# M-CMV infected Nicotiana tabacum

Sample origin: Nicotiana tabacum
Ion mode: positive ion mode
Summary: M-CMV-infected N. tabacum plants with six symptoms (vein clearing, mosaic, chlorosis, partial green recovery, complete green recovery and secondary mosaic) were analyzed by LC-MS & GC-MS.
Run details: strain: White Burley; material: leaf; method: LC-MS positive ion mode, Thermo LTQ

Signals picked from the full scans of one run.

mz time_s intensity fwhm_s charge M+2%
439.0 109 1.9e5 2 1 16
237.0 109 1.5e5 3 - -
627.6 112 5.2e5 2 1 9
95.5 112 1.8e5 6 - -
185.1 112 8.4e4 2 - -
96.1 113 5.8e5 4 - -
174.1 114 7.4e6 2 1 1
173.1 114 3.6e6 2 - -
172.2 114 2.3e6 2 - -
346.2 114 3.5e5 2 - -
347.1 114 3.3e5 2 1 2
345.2 114 2.9e5 2 - -
344.2 114 1.8e5 2 - -
171.2 115 8.4e5 2 - -
243.3 115 1.2e5 2 - -
627.6 115 3.9e5 2 1 9
166.1 116 1.1e7 2 1 1
331.1 116 6.5e5 2 1 5
188.1 116 1.0e5 2 1 -
96.1 117 8.0e5 4 - -
324.1 117 1.3e5 3 1 -
260.2 119 1.3e5 2 1 -
122.0 120 2.4e7 2 1 1
243.0 120 3.7e5 2 1 -
334.1 120 7.5e4 3 - -
194.8 120 1.4e5 5 - -
400.0 120 8.5e4 3 1 -
348.0 122 2.1e5 2 1 -
627.6 122 1.6e5 2 1 7
212.0 122 1.1e5 2 - -
184.1 123 8.3e4 2 - -
316.3 125 1.4e5 2 1 13
220.2 125 6.3e5 2 1 3
391.4 126 3.5e5 2 1 -
234.1 126 9.8e4 2 - -
461.0 126 9.1e4 1 1 -
95.7 126 3.0e5 6 - -
265.2 127 7.0e5 2 1 3
250.2 128 3.6e5 2 1 -
252.1 129 1.1e5 2 - -
448.4 129 3.2e5 2 1 5
391.4 131 4.4e5 2 1 4
319.3 133 3.3e5 2 1 4
298.1 134 1.5e5 2 1 -
322.9 134 1.2e5 2 1 15
423.5 134 8.2e4 3 1 10
300.3 134 7.8e4 2 - -
486.6 134 7.6e4 8 - -
306.2 134 1.4e5 2 - -
161.1 135 7.1e5 2 1 -
210.1 136 1.2e7 2 1 2
419.1 136 2.1e6 2 1 6
232.1 136 1.3e5 2 - -
441.1 136 7.5e4 2 - -
209.2 136 9.9e5 2 - -
417.4 136 8.0e4 2 - -
414.2 137 8.0e4 2 1 17
205.1 137 1.5e6 2 1 1
316.3 138 4.1e5 2 1 5
256.1 138 1.6e5 2 1 -
265.2 139 1.4e5 2 1 10
295.2 140 1.1e5 3 - -
442.0 140 9.0e4 2 1 -
193.9 141 1.4e5 2 - -
312.2 141 1.3e5 2 1 -
300.3 142 1.6e5 2 1 -
130.1 142 1.2e6 2 1 -
102.0 142 1.3e5 38 1 17
318.1 142 2.2e5 2 1 6
231.2 144 2.4e5 2 1 -
152.0 144 9.2e4 2 - -
279.1 144 3.3e5 39 - -
84.0 144 1.2e5 38 - -
190.1 144 1.0e5 2 1 -
174.2 145 1.7e5 2 1 -
295.2 146 9.9e4 2 - -
504.1 146 1.2e5 2 1 -
371.9 149 3.2e5 2 1 -
355.0 149 1.3e5 2 1 -
597.7 149 1.1e5 7 - -
581.8 149 1.3e5 9 - -
262.2 151 1.2e5 2 1 -
114.0 152 7.4e5 2 1 -
227.0 152 8.5e4 2 1 -
300.2 152 1.6e5 3 - -
280.1 152 7.7e4 18 1 -
181.1 153 7.7e4 4 - -
197.1 157 1.1e6 2 - -
198.1 157 3.3e5 2 1 -
214.0 157 9.4e4 2 - -
195.9 157 1.6e5 22 - -
500.7 157 1.4e5 5 - -
409.2 157 1.1e5 2 1 10
516.7 157 9.7e4 4 - -
404.1 158 4.9e5 2 1 -
284.1 158 1.8e5 2 1 -
192.1 158 1.4e5 2 1 -
169.1 158 4.5e6 2 - -
186.0 158 3.1e6 2 - -
170.1 158 1.1e6 2 1 -
187.0 158 7.9e5 2 1 -
191.1 158 5.4e5 2 - -
359.1 158 4.3e5 2 - -
360.1 158 1.9e5 4 1 9
336.9 158 1.2e5 2 1 14
358.3 158 1.1e5 2 - -
353.1 159 1.4e5 2 - -
324.2 159 1.3e5 2 1 -
376.2 159 9.7e4 2 1 -
385.9 160 3.7e5 2 1 5
185.1 160 1.0e7 2 - -
369.0 160 3.2e6 2 1 3
201.9 160 2.8e6 2 1 -
391.1 160 8.0e5 2 1 5
207.1 160 7.0e5 2 1 -
368.1 160 6.8e5 2 - -
385.5 160 4.9e5 3 - -
390.3 160 2.9e5 2 - -
623.1 160 1.9e5 2 1 11
184.4 160 1.0e6 2 - -
291.2 160 1.4e5 2 - -
384.8 160 9.6e4 2 - -
206.2 160 8.3e4 2 - -
493.5 161 8.9e4 2 1 -
96.1 162 1.0e6 5 - -
344.3 163 1.7e5 2 1 14
347.3 164 1.3e5 2 - -
414.2 164 9.2e4 2 1 -
163.1 164 8.6e5 16 1 3
195.9 164 1.1e5 6 - -
331.1 166 9.3e4 2 1 -
400.5 166 5.1e5 3 - -
200.1 167 3.2e7 2 1 -
400.9 167 8.9e5 2 1 16
231.4 167 1.2e5 2 - -
397.9 167 8.8e4 4 - -
478.0 167 8.3e4 2 - -
202.1 167 9.6e6 2 1 1
398.8 167 1.4e6 1 1 -
222.1 167 1.6e5 2 1 -
82.8 167 1.2e5 4 - -
231.9 167 7.6e4 2 - -
95.5 168 3.0e5 9 - -
224.1 168 9.9e4 2 1 -
95.9 168 8.4e5 6 - -
370.0 170 2.0e5 2 1 7
406.1 170 1.6e5 2 1 6
430.4 170 9.7e4 2 1 -
169.1 170 2.7e5 3 1 -
312.2 170 1.3e5 2 1 17
252.1 171 9.1e4 2 1 14
257.2 171 8.8e4 2 - -
420.2 172 1.9e5 2 1 7
188.1 172 8.1e4 2 - -
288.2 173 6.0e5 2 1 5
293.2 173 1.0e5 2 1 -
388.3 173 2.1e5 2 1 19
204.1 174 1.3e5 2 - -
312.1 174 1.8e5 2 1 9
700.2 174 1.5e5 2 1 13
217.2 176 1.6e5 2 - -
96.0 177 6.9e5 4 - -
404.1 177 7.8e4 2 1 -
377.3 178 2.4e5 2 1 5
262.8 178 1.1e5 2 1 -
124.1 178 1.0e5 3 - -
246.0 180 8.1e6 2 1 1
244.1 180 7.9e6 2 1 -
488.7 180 5.4e5 2 1 -
486.8 180 2.2e5 2 1 -
490.8 180 1.9e5 2 1 -
266.1 180 9.5e4 2 1 -
268.0 180 8.3e4 2 1 -
387.1 181 9.8e4 2 1 22
196.1 182 7.1e5 2 - -
197.2 182 6.0e5 2 - -
198.1 182 1.8e5 2 - -
212.8 182 1.6e5 2 - -
214.0 182 1.4e5 3 - -
219.1 182 9.3e4 2 - -
432.3 182 1.5e5 2 1 -
218.1 182 9.5e4 2 - -
406.1 183 3.8e5 2 1 5
411.3 183 1.1e5 2 - -
370.1 185 2.6e5 2 1 5
162.0 185 1.1e5 3 - -
304.1 188 9.4e4 15 - -
201.2 189 1.9e5 2 1 -
537.2 190 2.3e5 3 1 7
476.4 190 1.4e5 2 1 -
432.2 190 1.9e5 2 1 -
238.2 191 2.3e5 2 - -
193.1 191 4.5e5 2 1 -
209.9 191 1.1e5 2 - -
554.1 191 9.1e4 2 1 -
688.3 192 1.2e5 2 1 -
234.1 193 7.8e6 2 1 2
217.2 193 1.2e6 2 1 -
455.0 193 5.7e5 2 1 6
449.8 193 4.4e5 2 1 6
239.1 193 3.4e5 2 1 -
704.2 193 1.5e5 2 1 -
434.2 194 8.1e4 2 - -
188.1 195 2.1e5 2 1 11
205.1 195 1.1e5 2 - -
210.2 195 8.8e4 2 1 -
266.1 196 5.3e5 2 1 -
271.1 196 1.0e5 2 - -
236.1 198 1.4e6 2 1 2
241.1 198 1.3e5 2 - -
225.1 199 7.6e4 2 - -
321.1 200 2.5e5 2 1 4
337.9 200 1.6e5 2 1 -
343.3 200 9.1e4 2 - -
302.2 201 1.7e5 2 1 -
688.3 201 1.4e5 2 1 15
704.1 201 1.9e5 2 1 10
321.1 203 1.6e5 2 1 -
95.7 205 5.1e5 3 - -
837.7 205 9.7e4 4 1 16
473.5 206 7.9e4 3 1 13
298.1 206 1.1e5 2 1 28
151.1 207 1.5e6 2 1 2
150.1 207 1.3e5 2 - -
304.1 207 1.0e5 21 - -
197.1 208 1.4e5 2 - -
192.1 208 1.3e5 2 1 -
214.1 208 1.1e5 2 1 -
102.0 213 1.2e5 23 - -
84.0 213 8.0e4 21 - -
390.4 213 5.1e5 2 1 9
389.3 213 9.8e5 2 - -
105.8 214 1.0e5 22 - -
218.3 215 2.8e6 2 1 2
166.1 215 8.4e4 2 - -
199.0 215 7.6e6 2 1 2
182.2 215 1.4e6 2 1 3
204.1 215 1.1e6 2 1 -
198.0 216 2.7e7 2 - -
203.1 216 3.2e6 2 - -
378.8 216 3.3e5 2 1 -
136.1 216 1.8e5 4 1 -
611.1 216 1.0e5 3 - -
181.2 216 5.1e6 2 - -
180.2 216 8.4e5 2 - -
377.8 216 6.7e5 2 - -
383.0 216 5.1e5 2 - -
384.0 216 2.8e5 2 - -
376.9 216 2.8e5 2 - -
151.1 216 2.6e5 5 - -
202.2 216 2.6e5 3 - -
382.3 216 2.0e5 2 - -
179.3 216 1.1e5 3 - -
360.2 216 1.1e5 2 - -
446.1 216 9.1e4 3 - -
612.0 216 8.0e4 3 - -
197.3 217 3.7e6 1 - -
135.1 217 6.2e5 4 - -
134.2 217 8.2e4 3 - -
195.3 217 8.3e4 3 - -
700.2 218 1.4e5 2 1 -
262.3 219 1.5e6 2 1 2
322.2 220 1.6e5 2 1 12
174.1 220 3.9e5 2 1 -
164.1 221 1.1e5 40 - -
519.1 221 8.5e4 2 1 -
306.4 222 1.8e5 4 1 -
218.2 224 1.1e5 2 - -
371.0 225 3.6e5 2 1 5
393.3 225 2.1e5 2 1 9
387.9 225 1.6e5 1 1 15
522.4 227 4.7e5 2 - -
523.4 227 3.6e5 2 1 13
839.3 227 1.7e5 2 1 13
521.5 227 9.1e4 3 - -
236.1 227 7.9e4 3 - -
280.1 228 1.7e5 4 1 -
316.1 229 1.6e5 2 1 9
150.1 230 7.3e5 2 - -
151.1 230 2.3e5 3 - -
172.0 230 8.4e4 3 - -
166.9 230 2.4e5 2 1 -
182.0 230 1.5e5 2 - -
180.0 231 4.3e5 2 - -
378.1 231 8.2e4 2 1 -
377.2 231 8.1e4 2 - -
254.1 232 2.1e5 2 1 -
388.0 232 7.5e4 2 1 -
473.9 234 3.3e5 2 1 -
457.1 234 2.1e5 2 1 6
479.4 234 1.6e5 2 1 -
373.1 235 1.4e5 2 1 -
395.4 235 7.5e4 2 1 -
194.2 235 3.1e5 2 - -
171.2 235 1.2e5 2 - -
228.0 236 3.3e5 2 1 7
233.2 236 1.6e5 2 - -
206.0 238 4.5e5 2 1 7
211.1 238 1.7e5 2 - -
95.6 238 4.8e5 16 - -
196.0 239 1.8e5 6 - -
319.1 240 5.0e5 2 - -
301.2 240 2.3e5 2 - -
320.1 240 1.9e5 2 1 17
302.2 240 1.7e5 2 - -
325.3 240 1.3e5 2 1 16
626.2 240 9.5e4 2 1 -
324.3 240 2.2e5 2 - -
221.4 240 1.3e5 3 - -
318.1 240 8.7e4 2 - -
300.3 240 7.5e4 2 - -
172.2 240 2.5e5 3 - -
204.1 240 1.5e5 3 - -
221.9 241 6.9e5 3 1 12
190.1 241 5.4e5 3 1 -
227.1 241 3.6e5 2 - -
195.1 241 2.0e5 3 - -
173.1 241 1.3e5 2 - -
246.1 243 8.5e4 3 - -
823.2 243 2.2e5 3 1 24
823.4 244 3.4e5 3 1 16
845.5 244 1.2e5 2 1 18
822.6 244 8.7e4 3 - -
821.3 247 1.4e5 4 - -
181.1 247 3.5e5 3 - -
821.2 247 2.0e5 3 - -
244.0 247 1.2e5 2 1 -
839.1 247 1.2e5 2 1 15
843.4 247 1.2e5 2 1 -
95.7 249 5.4e5 5 - -
209.0 251 1.9e5 2 1 -
294.0 251 8.8e4 2 - -
348.3 251 1.4e5 2 1 -
278.2 252 9.6e6 2 1 2
591.2 252 2.1e5 2 1 -
593.2 252 9.5e4 1 1 -
590.5 252 7.9e4 3 - -
402.1 253 8.1e4 2 1 -
342.2 253 2.0e5 2 1 -
407.3 253 8.3e4 2 1 -
212.0 253 1.9e6 2 - -
213.1 253 5.9e5 2 1 -
211.3 253 4.0e5 3 - -
195.2 253 2.3e5 2 - -
217.1 253 1.1e5 2 - -
96.1 254 1.6e6 5 - -
97.8 255 1.8e5 176 - -
450.3 257 1.5e6 2 1 4
954.5 257 8.4e4 2 1 -
455.3 257 1.1e6 2 1 4
268.1 257 8.2e4 2 - -
318.2 259 2.4e5 2 1 -
323.3 259 8.6e4 2 - -
246.3 260 1.3e6 2 1 2
359.3 260 1.1e5 2 - -
290.3 261 6.7e5 2 1 4
372.1 262 2.2e5 2 1 8
334.4 262 1.6e5 2 1 -
202.2 264 1.7e5 2 - -
807.4 267 1.2e6 2 1 13
829.5 267 3.6e5 2 1 14
954.5 269 1.4e5 2 1 -
96.1 270 1.1e6 4 - -
305.3 271 1.1e5 2 1 -
363.3 271 1.1e5 2 1 -
347.3 271 1.0e5 2 - -
304.1 271 9.2e4 15 - -
95.6 272 5.7e5 5 - -
403.3 272 1.4e5 2 1 7
230.2 272 1.1e5 2 - -
374.2 273 1.4e5 2 1 -
420.2 273 9.9e4 2 1 -
96.7 274 4.6e6 172 - -
470.3 274 4.4e6 2 1 5
475.3 274 1.4e6 3 1 6
453.4 274 1.1e5 2 1 21
927.8 274 9.8e4 1 - -
394.3 275 6.7e5 2 1 6
926.3 275 1.0e5 2 - -
926.9 275 9.9e4 3 - -
399.4 275 2.9e5 2 1 7
93.0 275 1.7e5 141 - -
288.1 276 1.3e5 2 1 28
293.3 276 9.0e4 2 1 -
805.4 277 2.0e5 2 1 14
227.0 277 3.0e6 2 1 2
210.2 277 3.2e5 2 1 -
232.2 277 1.8e5 2 1 -
226.0 277 9.9e6 2 - -
209.2 277 1.0e6 2 - -
433.6 277 8.8e5 2 1 -
231.1 277 4.6e5 2 - -
208.2 277 2.9e5 2 - -
432.4 277 1.1e5 2 - -
439.1 277 1.0e5 2 - -
225.2 278 8.6e5 2 - -
433.0 278 1.9e5 2 - -
490.2 279 1.2e6 2 1 6
495.3 279 2.0e5 2 1 7
256.0 279 9.5e4 2 - -
